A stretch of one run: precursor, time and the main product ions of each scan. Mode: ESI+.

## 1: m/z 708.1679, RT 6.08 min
[708.1727] 100.0 / [706.1926] 6.3 / [704.4232] 5.0 / [693.1819] 5.2 / [687.9518] 4.8 / [647.6587] 5.2 / [581.1632] 5.6 / [448.1228] 6.5 / [446.1299] 8.2 / [435.4363] 4.8
[374.1007] 7.6 / [373.1019] 6.7 / [372.1033] 8.9 / [372.0722] 5.2 / [365.1337] 13.7 / [361.0228] 6.7 / [358.0589] 6.1 / [357.0654] 6.1 / [356.0751] 19.1 / [355.1488] 5.0
[346.7700] 6.5 / [337.1059] 6.7 / [308.9894] 5.6 / [299.0605] 9.8 / [227.0183] 8.5 / [225.0252] 5.2 / [192.9050] 6.1 / [190.0561] 4.8

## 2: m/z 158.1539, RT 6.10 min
[158.1512] 100.0 / [142.0477] 5.2 / [133.9744] 5.5 / [130.9467] 5.8 / [116.9756] 5.5 / [115.9581] 23.3 / [114.9884] 5.8 / [102.9454] 7.8 / [83.0805] 6.8 / [74.9312] 14.6

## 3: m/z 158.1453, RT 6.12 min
[151.9921] 30.9 / [135.9684] 27.9 / [133.9719] 41.2 / [130.9510] 25.0 / [117.9517] 100.0 / [115.9566] 82.4 / [102.0847] 32.3 / [94.9354] 25.0

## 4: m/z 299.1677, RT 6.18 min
[277.9160] 78.1 / [233.9008] 100.0 / [206.9711] 56.2 / [188.1434] 59.4 / [151.0908] 53.1 / [143.9896] 93.8 / [132.9578] 71.9

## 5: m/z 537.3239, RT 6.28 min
[535.3274] 12.0 / [499.2743] 8.0 / [489.8060] 100.0 / [478.3002] 12.3 / [477.3008] 32.4 / [472.7971] 12.0 / [471.7999] 20.9 / [426.7867] 8.9 / [421.2258] 34.1 / [415.8021] 8.3
[381.8010] 15.5 / [365.1549] 9.5 / [363.7899] 8.0 / [347.1606] 11.5 / [336.8044] 11.7 / [320.7888] 8.3 / [318.8818] 10.9 / [318.7911] 10.9 / [313.1305] 8.9 / [299.3047] 18.9
[298.8548] 7.7 / [298.7769] 8.3 / [282.2790] 36.7 / [273.8206] 9.5 / [254.1218] 10.3 / [211.0954] 8.0 / [174.0827] 9.2 / [111.0745] 7.5

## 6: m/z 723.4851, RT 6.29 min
[686.4402] 14.0 / [685.4342] 18.4 / [668.0677] 6.4 / [665.5423] 3.8 / [665.4570] 5.7 / [664.4565] 51.1 / [663.4572] 100.0 / [663.3956] 5.3 / [660.7971] 4.4 / [621.9889] 4.2
[609.3831] 7.2 / [608.3914] 25.4 / [607.3929] 39.6 / [588.9145] 3.8 / [553.3354] 8.9 / [553.2427] 4.9 / [551.3274] 36.9 / [495.2631] 29.4 / [439.2146] 12.7 / [384.1187] 3.8
[383.1528] 10.4 / [370.7220] 5.1 / [369.1319] 5.1 / [365.1402] 4.7 / [361.2676] 7.4 / [338.1241] 5.7 / [337.1078] 7.6 / [217.0639] 5.7

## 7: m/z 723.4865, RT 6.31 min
[720.6511] 3.3 / [687.4329] 2.8 / [686.4417] 14.4 / [685.4355] 35.6 / [681.1222] 3.4 / [665.4609] 16.1 / [664.4606] 56.6 / [663.4540] 100.0 / [645.9113] 2.8 / [609.3824] 4.3
[608.3923] 12.4 / [607.3868] 39.8 / [607.0712] 3.1 / [552.3337] 16.6 / [551.3296] 17.5 / [550.4860] 2.7 / [497.2781] 3.7 / [496.2728] 4.3 / [495.2645] 22.5 / [439.2016] 17.4
[416.9308] 2.6 / [387.2524] 2.6 / [384.1579] 2.9 / [384.1315] 3.3 / [383.1486] 8.8 / [338.1057] 3.0 / [284.9793] 2.8 / [195.1192] 2.6

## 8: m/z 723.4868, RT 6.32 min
[687.4391] 2.6 / [686.4405] 7.9 / [685.4379] 36.5 / [666.4562] 3.6 / [665.4572] 11.8 / [664.4564] 50.1 / [663.4537] 100.0 / [609.3976] 3.1 / [608.3947] 15.6 / [607.4607] 3.9
[607.3906] 49.5 / [553.3466] 2.8 / [552.3385] 11.5 / [551.3268] 29.7 / [497.2726] 3.0 / [496.2700] 7.7 / [495.2656] 19.4 / [440.2132] 3.7 / [439.2011] 5.3 / [384.1555] 3.0
[383.1414] 4.2 / [337.1091] 2.1

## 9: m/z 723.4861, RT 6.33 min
[686.4436] 5.8 / [685.4352] 22.0 / [666.4617] 2.2 / [665.4659] 11.5 / [664.4584] 57.5 / [663.4544] 100.0 / [609.4016] 2.7 / [608.3915] 11.4 / [607.3892] 30.1 / [552.3301] 6.7
[551.3309] 17.1 / [496.2701] 5.9 / [495.2676] 15.5 / [440.2072] 3.3 / [439.2047] 9.7 / [383.1450] 5.8

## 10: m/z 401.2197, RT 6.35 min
[399.3059] 18.5 / [390.2122] 15.8 / [387.0032] 12.9 / [380.7045] 14.5 / [378.6963] 11.6 / [378.0049] 48.2 / [368.9836] 10.2 / [367.9988] 18.8 / [365.0161] 10.2 / [358.9896] 11.2
[358.0174] 11.6 / [354.1792] 16.2 / [353.6722] 26.1 / [353.1756] 24.1 / [352.6802] 100.0 / [347.9970] 9.6 / [313.9357] 9.9 / [311.9124] 9.9 / [299.1641] 12.2 / [280.0823] 14.2
[271.9292] 10.9 / [231.1574] 13.2 / [223.0630] 9.2 / [180.9708] 15.5 / [173.1352] 10.9 / [163.0722] 28.7 / [151.0488] 11.6 / [137.0532] 9.6

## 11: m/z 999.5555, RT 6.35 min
[999.5594] 2.1 / [963.2530] 3.4 / [896.9359] 3.3 / [843.0728] 2.2 / [837.8952] 2.6 / [829.6519] 2.1 / [687.4614] 4.6 / [686.4362] 5.1 / [685.4313] 15.0 / [660.9874] 2.3
[619.2245] 3.9 / [559.9324] 3.7 / [491.0117] 3.1 / [487.0369] 3.4 / [339.1871] 3.5 / [339.1151] 4.8 / [338.1030] 17.8 / [337.2530] 2.7 / [337.1050] 100.0 / [285.1042] 2.9
[259.1265] 2.3 / [137.1275] 2.9 / [133.9673] 2.2

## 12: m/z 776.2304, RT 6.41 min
[505.1111] 6.6 / [504.1064] 7.7 / [503.1262] 5.9 / [448.1297] 7.7 / [447.1146] 6.0 / [446.1198] 9.3 / [445.1190] 24.9 / [431.0851] 6.0 / [429.0882] 15.9 / [384.2000] 5.4
[373.1014] 14.8 / [372.1034] 26.5 / [371.1003] 100.0 / [359.0281] 16.8 / [357.0693] 7.5 / [356.0681] 25.6 / [355.0682] 43.9 / [341.0172] 8.5 / [304.0310] 6.2 / [300.0595] 16.5
[299.0602] 34.4 / [297.0793] 20.7 / [285.0078] 7.2 / [281.0487] 7.5 / [225.0397] 9.3 / [223.0654] 15.9 / [167.0557] 10.6 / [149.0393] 5.9

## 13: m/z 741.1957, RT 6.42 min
[506.1084] 4.9 / [505.1043] 18.5 / [504.1068] 38.9 / [503.1069] 92.1 / [431.0893] 9.2 / [430.0856] 12.4 / [429.0899] 40.8 / [417.0352] 8.5 / [416.0396] 8.5 / [415.0330] 18.6
[361.0245] 10.2 / [360.0286] 20.0 / [359.0302] 28.0 / [357.0706] 4.9 / [356.0761] 10.9 / [355.0704] 31.0 / [344.9796] 7.2 / [301.0554] 9.0 / [300.0648] 16.5 / [299.0630] 100.0
[282.0503] 5.2 / [281.0490] 18.8 / [240.0973] 5.6 / [239.0959] 28.2 / [225.0385] 4.9 / [221.0844] 9.5 / [167.0542] 6.3 / [149.0414] 20.8

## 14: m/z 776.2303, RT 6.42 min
[776.2288] 10.9 / [521.1511] 5.8 / [520.1430] 6.6 / [447.1139] 12.5 / [446.1205] 13.0 / [445.1201] 59.8 / [430.0895] 9.9 / [429.0988] 22.1 / [415.0406] 11.3 / [389.1100] 6.0
[374.0974] 8.9 / [373.1043] 16.3 / [372.1012] 36.4 / [371.1016] 100.0 / [361.0366] 8.1 / [359.0287] 40.1 / [357.0704] 15.1 / [356.0689] 26.8 / [355.0692] 88.3 / [301.0598] 11.3
[300.0621] 10.9 / [299.0681] 36.9 / [298.0839] 9.2 / [297.0829] 17.4 / [285.0058] 9.1 / [225.0420] 14.8 / [223.0628] 39.3 / [207.0263] 5.6

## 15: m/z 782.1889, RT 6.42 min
[782.1864] 100.0 / [664.4479] 15.3 / [663.4446] 10.4 / [607.3768] 10.7 / [506.1088] 11.8 / [447.1213] 21.0 / [431.0860] 22.5 / [429.0950] 15.6 / [374.0982] 18.2 / [373.0950] 33.7
[372.1022] 31.7 / [371.1009] 14.1 / [358.0649] 21.6 / [357.0627] 11.0 / [356.0724] 23.9 / [355.0715] 20.2 / [337.1036] 31.7 / [302.0591] 18.7 / [301.0624] 15.9 / [299.0620] 12.7
[287.0123] 13.3 / [285.0060] 16.7 / [281.0489] 12.1 / [227.0256] 9.8 / [223.0567] 19.6 / [167.0546] 10.7 / [132.9875] 10.4 / [123.0882] 11.8

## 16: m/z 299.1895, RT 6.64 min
[297.2983] 54.0 / [297.2125] 70.0 / [283.1697] 86.0 / [281.1207] 34.0 / [276.9013] 32.0 / [265.9213] 48.0 / [260.1703] 38.0 / [254.1792] 40.0 / [253.1771] 72.0 / [251.9026] 88.0
[245.1007] 38.0 / [239.1478] 94.1 / [234.8932] 54.0 / [229.8890] 42.0 / [139.1078] 40.0 / [105.0317] 100.0 / [89.0549] 58.0

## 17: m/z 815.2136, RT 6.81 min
[578.1259] 9.1 / [506.1202] 4.7 / [504.1128] 15.5 / [429.0882] 11.5 / [418.9950] 10.2 / [417.0358] 8.7 / [416.0384] 5.8 / [415.0648] 8.4 / [373.0830] 15.8 / [369.1151] 8.7
[359.0350] 11.1 / [357.0647] 13.1 / [356.0686] 42.5 / [355.0707] 100.0 / [341.0187] 5.3 / [313.1100] 5.2 / [300.0600] 11.8 / [299.0612] 31.0 / [285.0161] 5.5 / [281.0512] 18.4
[241.0940] 8.1 / [239.0937] 25.7 / [227.0437] 5.8 / [226.0446] 4.7 / [225.0393] 7.5 / [221.0832] 13.9 / [186.1252] 5.0 / [167.0534] 14.3

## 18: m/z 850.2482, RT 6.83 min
[850.2476] 13.7 / [816.2167] 7.9 / [578.1279] 11.3 / [503.1100] 11.3 / [447.1139] 8.5 / [446.1207] 9.8 / [445.1189] 24.1 / [431.0847] 14.9 / [430.1092] 10.3 / [429.0900] 25.0
[373.0920] 12.0 / [372.1100] 22.6 / [371.1012] 100.0 / [363.9341] 5.9 / [359.0283] 16.3 / [356.0691] 21.8 / [355.0721] 71.6 / [299.0711] 12.8 / [298.0776] 6.4 / [297.0814] 15.5
[285.0128] 10.8 / [283.0337] 6.5 / [281.0497] 13.4 / [239.0953] 7.3 / [225.0431] 10.1 / [224.0593] 5.8 / [223.0634] 29.7 / [207.0304] 6.2

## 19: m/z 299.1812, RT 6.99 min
[299.1834] 100.0 / [297.2077] 6.7 / [283.1602] 5.6 / [280.2216] 5.3 / [277.9032] 7.3 / [263.1673] 4.7 / [259.9055] 4.7 / [256.1392] 6.1 / [255.0381] 7.0 / [254.8890] 10.1
[254.2142] 7.3 / [253.1726] 5.6 / [239.1470] 11.7 / [215.0201] 5.3 / [199.0417] 4.5 / [178.1140] 6.4 / [133.0851] 7.3

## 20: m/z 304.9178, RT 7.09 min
[303.1684] 10.1 / [300.9015] 11.9 / [298.9121] 17.0 / [283.8917] 11.0 / [282.8985] 30.8 / [281.8981] 20.4 / [280.9001] 100.0 / [279.8990] 9.4 / [278.9267] 8.5 / [271.8913] 8.2
[268.8974] 14.1 / [261.8944] 8.8 / [258.9000] 10.1 / [254.8382] 9.4 / [252.9052] 9.4 / [251.8805] 7.2 / [249.0692] 8.5 / [246.8899] 12.3 / [244.8784] 8.2 / [238.9107] 8.8
[236.8917] 22.0 / [234.8959] 15.4 / [233.9028] 7.2 / [229.8791] 9.7 / [219.9055] 8.8 / [218.8977] 10.1 / [204.8767] 8.8 / [126.0998] 7.9

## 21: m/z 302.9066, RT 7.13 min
[301.1620] 42.2 / [298.9136] 15.6 / [297.8855] 10.7 / [281.9052] 18.2 / [280.9333] 9.8 / [280.9019] 100.0 / [279.9053] 32.0 / [278.8973] 10.2 / [262.8859] 21.3 / [261.1395] 10.2
[260.9016] 9.8 / [257.8903] 10.7 / [257.0619] 9.8 / [252.9005] 21.3 / [251.9320] 9.8 / [251.9080] 9.3 / [250.8997] 9.3 / [245.8874] 14.2 / [244.8871] 11.6 / [239.0762] 9.8
[238.0065] 9.8 / [234.8955] 27.1 / [225.8945] 12.0 / [218.9036] 15.6 / [199.0868] 10.2 / [196.1742] 9.8 / [192.8823] 12.0 / [177.1067] 12.4

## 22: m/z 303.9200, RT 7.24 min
[303.9186] 10.2 / [302.3001] 8.6 / [302.1678] 9.2 / [298.9145] 27.3 / [282.8936] 41.8 / [281.8976] 8.2 / [280.9016] 100.0 / [279.9042] 14.8 / [271.9191] 9.2 / [263.1050] 10.2
[262.8873] 24.7 / [261.8967] 17.4 / [252.9030] 23.4 / [245.8716] 8.2 / [245.0316] 9.5 / [244.8705] 12.8 / [241.8661] 11.5 / [241.1363] 8.2 / [234.8954] 32.6 / [233.8956] 12.2
[228.9009] 8.2 / [206.8741] 7.6 / [201.8921] 7.9 / [191.8934] 9.9 / [173.0678] 9.9 / [151.9594] 7.9 / [83.0771] 10.9 / [74.9605] 10.9

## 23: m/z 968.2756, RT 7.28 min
[520.1414] 10.3 / [519.1359] 22.7 / [449.1075] 9.9 / [447.1175] 27.5 / [446.1173] 13.2 / [445.1237] 37.3 / [431.0814] 18.4 / [430.0941] 50.8 / [429.0872] 100.0 / [373.0939] 32.8
[372.0988] 25.3 / [371.1040] 86.4 / [359.0323] 23.7 / [357.0698] 41.5 / [356.0723] 39.1 / [355.0706] 99.8 / [341.0197] 12.3 / [300.0651] 9.5 / [299.0607] 29.3 / [297.0801] 16.2
[282.0507] 10.1 / [281.0484] 11.7 / [266.9945] 12.8 / [239.0961] 20.6 / [225.0417] 14.8 / [223.0652] 9.7 / [221.0864] 12.3 / [149.0431] 11.3

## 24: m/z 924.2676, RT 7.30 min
[924.2787] 9.7 / [519.1488] 11.1 / [503.0960] 12.5 / [448.1226] 9.2 / [447.1170] 10.4 / [446.1213] 20.7 / [445.1136] 34.0 / [431.0914] 10.3 / [430.0870] 9.2 / [429.0801] 11.5
[373.0988] 20.0 / [372.1088] 25.0 / [371.0989] 100.0 / [359.0269] 8.7 / [358.0736] 8.5 / [357.0652] 16.4 / [356.0714] 20.2 / [355.0695] 60.2 / [302.0707] 5.8 / [300.0634] 13.8
[299.0628] 20.2 / [297.0863] 16.6 / [285.0106] 8.4 / [281.0515] 19.3 / [239.0932] 7.2 / [225.0432] 6.5 / [223.0603] 6.2 / [149.0421] 5.8

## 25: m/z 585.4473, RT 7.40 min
[585.4503] 100.0 / [583.2128] 4.6 / [562.9739] 5.9 / [558.9981] 4.6 / [557.1234] 5.1 / [549.0285] 4.6 / [544.9343] 5.1 / [523.0051] 4.8 / [465.0042] 6.2 / [450.8042] 4.8
[447.1063] 5.1 / [434.7586] 4.8 / [415.9696] 5.1 / [335.9718] 5.9 / [299.1352] 7.5 / [281.0928] 6.4 / [275.8028] 9.1 / [263.9114] 4.3 / [263.1922] 7.0 / [234.0787] 6.2
[220.0308] 5.1 / [207.0150] 5.6 / [204.9629] 5.9 / [160.9569] 8.0 / [156.9810] 4.8 / [124.0899] 7.2 / [123.0379] 5.4 / [104.9553] 4.8

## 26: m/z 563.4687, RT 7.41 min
[561.4406] 3.2 / [507.4058] 20.5 / [425.0240] 3.6 / [391.9862] 3.1 / [337.1005] 3.9 / [330.8437] 4.7 / [327.3404] 21.8 / [311.3221] 8.1 / [310.3097] 100.0 / [309.3297] 19.4
[300.3132] 3.2 / [299.3053] 19.5 / [295.0402] 3.2 / [294.1718] 4.5 / [293.1703] 15.5 / [283.2841] 28.1 / [282.2780] 87.0 / [281.2986] 22.1 / [238.1219] 5.5 / [237.1107] 25.4
[219.0967] 3.2 / [211.1175] 4.2 / [210.1181] 7.8 / [209.1143] 32.8 / [191.1057] 7.4 / [182.0488] 4.0 / [162.0681] 3.2 / [112.0765] 3.3

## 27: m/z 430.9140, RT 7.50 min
[429.2318] 4.8 / [363.1728] 3.6 / [362.9411] 3.1 / [323.9493] 3.0 / [312.3016] 4.8 / [302.0197] 2.6 / [294.9432] 7.3 / [294.9266] 4.6 / [292.1197] 3.1 / [280.0557] 3.8
[246.1109] 2.8 / [240.9025] 5.5 / [226.9507] 100.0 / [160.9632] 4.3 / [158.9615] 57.1 / [90.9704] 27.3

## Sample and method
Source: Homo sapiens
Mass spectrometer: maXis
Clinical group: healthy
Material: urine
Study: DrugMetabolism
